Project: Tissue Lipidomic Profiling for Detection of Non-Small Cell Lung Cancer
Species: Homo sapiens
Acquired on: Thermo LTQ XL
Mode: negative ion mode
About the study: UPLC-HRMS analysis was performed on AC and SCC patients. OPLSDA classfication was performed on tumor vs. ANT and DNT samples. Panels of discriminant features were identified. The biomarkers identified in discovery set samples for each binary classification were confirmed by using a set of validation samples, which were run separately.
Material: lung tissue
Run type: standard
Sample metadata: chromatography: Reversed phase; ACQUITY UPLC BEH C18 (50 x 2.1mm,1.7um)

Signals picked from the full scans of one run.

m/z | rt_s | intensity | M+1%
189.008 | 804 | 2.7e5 | -
181.062 | 804 | 1.3e5 | -
112.980 | 804 | 8.7e4 | -
223.040 | 804 | 8.7e4 | -
137.035 | 806 | 1.2e5 | -
146.960 | 806 | 7.0e4 | -
299.002 | 806 | 6.9e4 | -
728.533 | 807 | 1.3e5 | 46
242.944 | 808 | 1.6e5 | -
138.019 | 808 | 1.5e5 | -
275.036 | 808 | 9.4e4 | -
812.624 | 808 | 8.3e4 | 49
319.023 | 808 | 6.7e4 | -
808.631 | 810 | 1.3e5 | 62
663.569 | 811 | 7.3e4 | -
742.549 | 812 | 1.6e5 | 45
730.613 | 812 | 6.0e4 | -
295.026 | 812 | 6.0e4 | -
139.006 | 813 | 1.9e5 | -
367.265 | 813 | 1.0e5 | -
112.981 | 813 | 8.5e4 | -
102.955 | 813 | 8.1e4 | -
128.009 | 814 | 8.7e5 | 4
293.176 | 814 | 4.3e5 | 23
195.025 | 814 | 3.4e5 | -
341.126 | 814 | 2.3e5 | -
279.010 | 814 | 7.4e4 | -
236.105 | 814 | 6.9e4 | -
753.532 | 814 | 6.5e4 | 61
783.619 | 814 | 6.0e4 | -
154.973 | 815 | 2.5e5 | -
167.035 | 815 | 7.1e4 | -
141.019 | 817 | 6.1e4 | -
782.615 | 818 | 1.2e5 | -
471.065 | 818 | 7.9e4 | -
461.048 | 818 | 6.0e4 | -
181.063 | 820 | 1.3e5 | -
175.959 | 820 | 7.4e4 | -
126.904 | 821 | 1.1e6 | -
146.024 | 821 | 5.1e5 | -
500.785 | 823 | 9.3e4 | -
162.838 | 823 | 8.3e4 | -
181.137 | 823 | 6.9e4 | -
269.960 | 824 | 1.5e5 | -
827.590 | 824 | 1.1e5 | -
235.926 | 824 | 1.0e5 | -
305.937 | 824 | 8.6e4 | -
136.862 | 824 | 8.0e4 | -
307.934 | 824 | 7.7e4 | -
822.646 | 829 | 2.2e5 | 56
744.629 | 829 | 1.4e5 | -
745.632 | 829 | 1.1e5 | 52
771.647 | 829 | 9.1e4 | -
279.995 | 829 | 6.1e4 | -
754.658 | 830 | 1.1e5 | -
649.553 | 830 | 8.6e4 | -
126.904 | 831 | 1.1e6 | -
795.564 | 831 | 1.1e5 | -
718.614 | 831 | 1.1e5 | 47
221.025 | 832 | 3.2e5 | -
796.630 | 832 | 2.6e5 | 51
728.641 | 834 | 1.4e5 | 48
479.060 | 834 | 6.5e4 | -
112.981 | 837 | 9.8e4 | -
101.023 | 837 | 9.0e4 | -
126.904 | 838 | 1.1e6 | -
112.980 | 840 | 9.0e4 | -
712.647 | 840 | 8.2e4 | -
755.655 | 840 | 6.8e4 | -
780.634 | 841 | 1.7e5 | 47
806.650 | 841 | 1.4e5 | -
738.663 | 841 | 9.8e4 | 41
152.034 | 841 | 6.5e4 | -
836.661 | 843 | 1.1e5 | 54
710.632 | 843 | 6.9e4 | -
158.978 | 845 | 1.6e5 | -
759.648 | 845 | 7.2e4 | 60
768.674 | 845 | 6.7e4 | 61
700.602 | 846 | 6.9e4 | -
366.941 | 847 | 1.0e5 | -
778.618 | 847 | 9.1e4 | 69
700.909 | 847 | 9.1e4 | -
724.911 | 847 | 7.8e4 | -
217.014 | 847 | 7.7e4 | -
178.014 | 849 | 6.4e4 | -
732.628 | 849 | 6.3e4 | -
810.645 | 850 | 1.1e5 | 50
471.984 | 851 | 6.1e4 | -
340.130 | 851 | 6.0e4 | -
181.005 | 852 | 7.5e4 | -
397.057 | 852 | 6.1e4 | -
138.019 | 853 | 1.5e5 | -
378.919 | 853 | 8.0e4 | -
262.880 | 853 | 6.3e4 | -
174.828 | 854 | 7.5e4 | -
295.048 | 854 | 7.2e4 | -
794.650 | 856 | 1.1e5 | 36
112.984 | 857 | 1.3e7 | -
146.024 | 857 | 5.2e5 | -
850.676 | 857 | 1.5e5 | 60
249.964 | 857 | 1.2e5 | -
772.660 | 857 | 8.8e4 | -
726.662 | 857 | 6.0e4 | -
694.636 | 857 | 6.0e4 | -
126.904 | 858 | 1.3e6 | -
782.689 | 858 | 1.0e5 | 68
455.077 | 858 | 6.9e4 | -
762.624 | 858 | 6.5e4 | -
112.981 | 859 | 1.3e5 | -
773.663 | 859 | 8.9e4 | 70
279.995 | 859 | 8.3e4 | -
799.679 | 859 | 7.4e4 | -
746.645 | 860 | 9.0e4 | 70
792.634 | 860 | 8.8e4 | 51
724.647 | 860 | 8.2e4 | -
146.024 | 862 | 4.8e5 | -
824.661 | 862 | 2.2e5 | 59
250.145 | 863 | 7.0e4 | -
181.063 | 866 | 1.7e5 | -
756.670 | 866 | 1.1e5 | -
764.639 | 866 | 9.7e4 | -
345.062 | 866 | 5.9e4 | -
129.975 | 867 | 1.3e5 | -
147.027 | 867 | 6.6e4 | -
387.089 | 867 | 6.0e4 | -
834.681 | 869 | 9.8e4 | -
757.671 | 869 | 9.4e4 | -
740.678 | 869 | 8.0e4 | -
808.666 | 870 | 1.9e5 | -
766.695 | 870 | 9.0e4 | -
112.981 | 871 | 9.7e4 | -
730.648 | 871 | 6.9e4 | -
911.682 | 871 | 6.9e4 | -
141.019 | 871 | 6.4e4 | -
738.663 | 872 | 8.2e4 | -
806.651 | 873 | 1.4e5 | 70
269.960 | 873 | 1.2e5 | -
112.988 | 873 | 1.1e5 | -
838.677 | 873 | 1.0e5 | -
760.659 | 873 | 8.1e4 | -
271.957 | 873 | 6.6e4 | -
325.078 | 873 | 6.2e4 | -
126.904 | 874 | 1.3e6 | -
770.688 | 874 | 6.2e4 | -
128.009 | 878 | 8.5e5 | -
310.931 | 880 | 9.9e4 | -
790.655 | 881 | 6.0e4 | -
822.681 | 883 | 9.6e4 | 75
212.910 | 883 | 6.3e4 | -
411.073 | 884 | 1.6e5 | -
119.034 | 885 | 9.4e4 | -
852.693 | 886 | 1.9e5 | 61
801.696 | 886 | 6.0e4 | 66
774.674 | 887 | 9.9e4 | -
784.704 | 887 | 8.3e4 | -
483.098 | 887 | 6.3e4 | -
112.984 | 888 | 1.2e7 | -
557.095 | 890 | 8.9e4 | -
792.671 | 892 | 7.7e4 | -
269.960 | 893 | 1.7e5 | -
305.937 | 893 | 1.3e5 | -
122.035 | 893 | 9.0e4 | -
785.702 | 893 | 8.5e4 | -
128.009 | 894 | 8.6e5 | -
836.697 | 894 | 2.0e5 | 48
768.709 | 894 | 1.0e5 | 61
758.681 | 894 | 9.3e4 | -
119.034 | 894 | 8.7e4 | -
862.712 | 894 | 7.2e4 | -
181.137 | 895 | 7.9e4 | -
834.681 | 897 | 8.1e4 | 64
683.122 | 897 | 6.2e4 | -
112.984 | 898 | 1.3e7 | -
341.126 | 898 | 1.4e5 | -
481.124 | 898 | 7.1e4 | -
756.667 | 898 | 6.4e4 | -
866.708 | 899 | 9.1e4 | -
114.989 | 899 | 8.8e4 | -
295.082 | 899 | 6.2e4 | -
369.121 | 905 | 6.1e4 | -
411.126 | 905 | 5.9e4 | -
850.712 | 906 | 1.0e5 | 39
750.699 | 906 | 6.0e4 | -
293.050 | 907 | 8.3e4 | -
119.034 | 907 | 6.6e4 | -
181.063 | 908 | 2.0e5 | -
197.066 | 908 | 1.4e5 | -
181.083 | 908 | 7.7e4 | -
122.035 | 908 | 6.9e4 | -
163.060 | 909 | 1.2e6 | -
146.024 | 910 | 5.4e5 | -
162.893 | 910 | 1.8e5 | -
119.024 | 910 | 1.3e5 | -
880.723 | 910 | 6.2e4 | -
181.051 | 912 | 6.1e4 | -
102.955 | 914 | 9.9e4 | -
820.701 | 914 | 8.8e4 | -
147.027 | 914 | 6.7e4 | -
864.729 | 916 | 1.2e5 | 56
796.741 | 916 | 1.1e5 | -
786.711 | 916 | 8.9e4 | -
813.732 | 916 | 6.3e4 | -
128.009 | 919 | 8.5e5 | -
117.018 | 919 | 8.1e4 | -
156.980 | 919 | 6.0e4 | -
309.174 | 920 | 6.6e4 | -
112.981 | 922 | 1.1e5 | -
126.904 | 926 | 1.3e6 | -
521.094 | 926 | 8.4e4 | -
141.019 | 926 | 6.0e4 | -
499.129 | 927 | 8.1e4 | -
387.089 | 927 | 7.6e4 | -
379.103 | 930 | 7.8e4 | -
128.034 | 931 | 1.1e5 | -
119.034 | 931 | 9.9e4 | -
345.062 | 931 | 7.0e4 | -
126.904 | 933 | 1.3e6 | -
112.988 | 934 | 1.0e5 | -
139.006 | 935 | 2.1e5 | -
112.984 | 937 | 1.3e7 | -
146.024 | 937 | 5.5e5 | -
223.040 | 937 | 6.5e4 | -
126.904 | 939 | 1.4e6 | -
181.063 | 939 | 2.3e5 | -
101.023 | 939 | 9.9e4 | -
126.904 | 942 | 1.2e6 | -
181.006 | 942 | 8.9e4 | -
331.973 | 942 | 6.8e4 | -
295.048 | 943 | 7.7e4 | -
146.024 | 944 | 6.3e5 | -
112.981 | 944 | 1.0e5 | -
144.019 | 946 | 6.0e4 | -
112.981 | 947 | 1.2e5 | -
219.878 | 947 | 6.9e4 | -
377.061 | 947 | 6.4e4 | -
224.999 | 948 | 6.5e4 | -
163.060 | 949 | 1.3e6 | -
162.982 | 949 | 1.7e5 | -
122.024 | 950 | 1.1e5 | -
102.955 | 954 | 1.0e5 | -
505.030 | 955 | 1.2e5 | -
177.040 | 955 | 1.0e5 | -
174.828 | 955 | 6.1e4 | -
337.206 | 956 | 6.0e4 | -
181.137 | 957 | 1.0e5 | -
102.955 | 957 | 9.1e4 | -
159.893 | 958 | 1.7e5 | -
101.023 | 958 | 1.5e5 | -
126.904 | 959 | 1.4e6 | -
112.988 | 959 | 1.1e5 | -
311.169 | 959 | 9.6e4 | -
141.019 | 959 | 6.0e4 | -
217.014 | 961 | 6.1e4 | -
307.934 | 962 | 9.5e4 | -
819.200 | 962 | 7.6e4 | -
310.090 | 962 | 6.2e4 | -
378.919 | 965 | 6.7e4 | -
452.923 | 965 | 6.6e4 | -
779.160 | 965 | 6.4e4 | -
149.994 | 968 | 1.2e5 | -
280.997 | 968 | 6.5e4 | -
752.217 | 969 | 7.4e4 | -
495.001 | 969 | 6.3e4 | -
126.904 | 970 | 1.4e6 | -
436.032 | 970 | 6.0e4 | -
479.060 | 971 | 6.7e4 | -
181.051 | 971 | 6.4e4 | -
128.009 | 972 | 8.9e5 | -
219.052 | 972 | 8.4e4 | -
186.887 | 975 | 7.7e4 | -
181.063 | 976 | 2.6e5 | -
112.981 | 976 | 1.2e5 | -
377.061 | 976 | 7.3e4 | -
173.046 | 976 | 6.6e4 | -
442.895 | 976 | 6.1e4 | -
483.098 | 978 | 8.0e4 | -
455.077 | 978 | 7.3e4 | -
146.897 | 978 | 7.0e4 | -
345.062 | 978 | 6.7e4 | -
131.070 | 978 | 6.2e4 | -
683.122 | 978 | 6.0e4 | -
163.060 | 979 | 1.3e6 | -
181.083 | 979 | 7.8e4 | -
493.058 | 979 | 6.1e4 | -
126.904 | 980 | 1.3e6 | -
266.088 | 983 | 1.5e5 | -
327.071 | 983 | 6.1e4 | -
146.024 | 984 | 5.5e5 | -
192.087 | 984 | 6.4e4 | -
139.006 | 985 | 2.6e5 | -
112.988 | 985 | 1.1e5 | -
295.082 | 985 | 7.2e4 | -
149.045 | 986 | 6.7e4 | -
138.019 | 987 | 1.7e5 | -
102.955 | 989 | 1.2e5 | -
146.024 | 990 | 5.3e5 | -
181.060 | 991 | 1.1e5 | -
226.966 | 992 | 7.6e4 | -
112.981 | 993 | 1.0e5 | -
607.049 | 993 | 7.1e4 | -
453.016 | 993 | 6.1e4 | -
146.024 | 994 | 5.8e5 | 10
724.911 | 994 | 7.5e4 | -
152.034 | 994 | 5.9e4 | -
181.006 | 996 | 1.0e5 | -
452.924 | 996 | 6.5e4 | -
102.955 | 997 | 1.3e5 | -
463.045 | 997 | 6.0e4 | -
128.009 | 998 | 9.1e5 | -
425.142 | 998 | 7.3e4 | -
345.062 | 998 | 7.0e4 | -
425.071 | 998 | 6.1e4 | -
429.997 | 1000 | 6.9e4 | -
112.988 | 1002 | 1.1e5 | -
102.955 | 1002 | 1.1e5 | -
126.904 | 1004 | 1.4e6 | -
146.024 | 1004 | 5.3e5 | -
308.917 | 1004 | 6.1e4 | -
307.934 | 1005 | 7.0e4 | -
255.072 | 1005 | 6.3e4 | -
539.117 | 1006 | 6.5e4 | -
262.880 | 1007 | 6.2e4 | -
724.911 | 1008 | 7.8e4 | -
224.999 | 1011 | 8.2e4 | -
472.079 | 1011 | 6.1e4 | -
181.062 | 1012 | 2.4e5 | -
112.981 | 1012 | 1.3e5 | -
134.894 | 1012 | 6.2e4 | -
550.025 | 1012 | 6.1e4 | -
116.920 | 1013 | 6.2e4 | -
126.904 | 1014 | 1.5e6 | -
112.981 | 1014 | 1.1e5 | -
181.137 | 1014 | 1.0e5 | -
472.093 | 1014 | 7.0e4 | -
163.060 | 1015 | 1.4e6 | -
112.988 | 1015 | 1.1e5 | -
295.082 | 1015 | 8.2e4 | -
181.080 | 1016 | 2.2e5 | -
248.850 | 1016 | 7.0e4 | -
345.062 | 1016 | 6.1e4 | -
471.984 | 1018 | 8.5e4 | -
343.926 | 1018 | 6.2e4 | -
416.063 | 1021 | 8.8e4 | -
539.139 | 1021 | 6.8e4 | -
181.139 | 1022 | 1.1e5 | -
192.087 | 1023 | 6.0e4 | -
126.904 | 1025 | 1.5e6 | -
379.103 | 1026 | 9.0e4 | -
219.052 | 1026 | 8.7e4 | -
377.061 | 1026 | 8.3e4 | -
102.955 | 1028 | 1.6e5 | -
181.006 | 1029 | 1.1e5 | -
378.919 | 1029 | 6.0e4 | -
295.082 | 1030 | 6.9e4 | -
126.904 | 1032 | 1.5e6 | -
112.984 | 1034 | 1.4e7 | -
101.023 | 1034 | 1.1e5 | -
128.009 | 1035 | 9.5e5 | 5
438.045 | 1035 | 6.1e4 | -
331.973 | 1036 | 6.2e4 | -
442.895 | 1037 | 7.5e4 | -
607.049 | 1037 | 6.1e4 | -
112.952 | 1037 | 6.1e4 | -
453.016 | 1037 | 5.9e4 | -
157.011 | 1039 | 1.1e5 | -
307.934 | 1042 | 1.2e5 | -
377.061 | 1042 | 1.0e5 | -
271.958 | 1042 | 7.7e4 | -
353.201 | 1042 | 6.8e4 | -
286.862 | 1042 | 6.3e4 | -
482.037 | 1042 | 6.1e4 | -
174.828 | 1043 | 8.8e4 | -
181.084 | 1043 | 8.0e4 | -
235.926 | 1043 | 6.9e4 | -
439.039 | 1043 | 6.9e4 | -
775.171 | 1043 | 6.2e4 | -
681.317 | 1043 | 6.0e4 | -
425.142 | 1044 | 7.9e4 | -
143.898 | 1044 | 7.2e4 | -
667.301 | 1044 | 6.3e4 | -
146.024 | 1046 | 5.9e5 | -
304.968 | 1047 | 6.4e4 | -
139.006 | 1048 | 2.5e5 | -
112.988 | 1048 | 1.2e5 | -
743.183 | 1049 | 6.4e4 | -
597.022 | 1050 | 6.4e4 | -
126.904 | 1051 | 1.7e6 | -
400.092 | 1051 | 8.2e4 | -
141.018 | 1051 | 7.0e4 | -
808.992 | 1051 | 6.7e4 | -
142.040 | 1051 | 6.3e4 | -
163.060 | 1052 | 1.6e6 | -
181.063 | 1052 | 2.7e5 | -
112.988 | 1052 | 1.1e5 | -
306.951 | 1052 | 8.9e4 | -
126.904 | 1054 | 1.5e6 | -
530.178 | 1054 | 6.1e4 | -
128.009 | 1057 | 9.5e5 | -
275.939 | 1057 | 6.3e4 | -
364.878 | 1058 | 6.5e4 | -
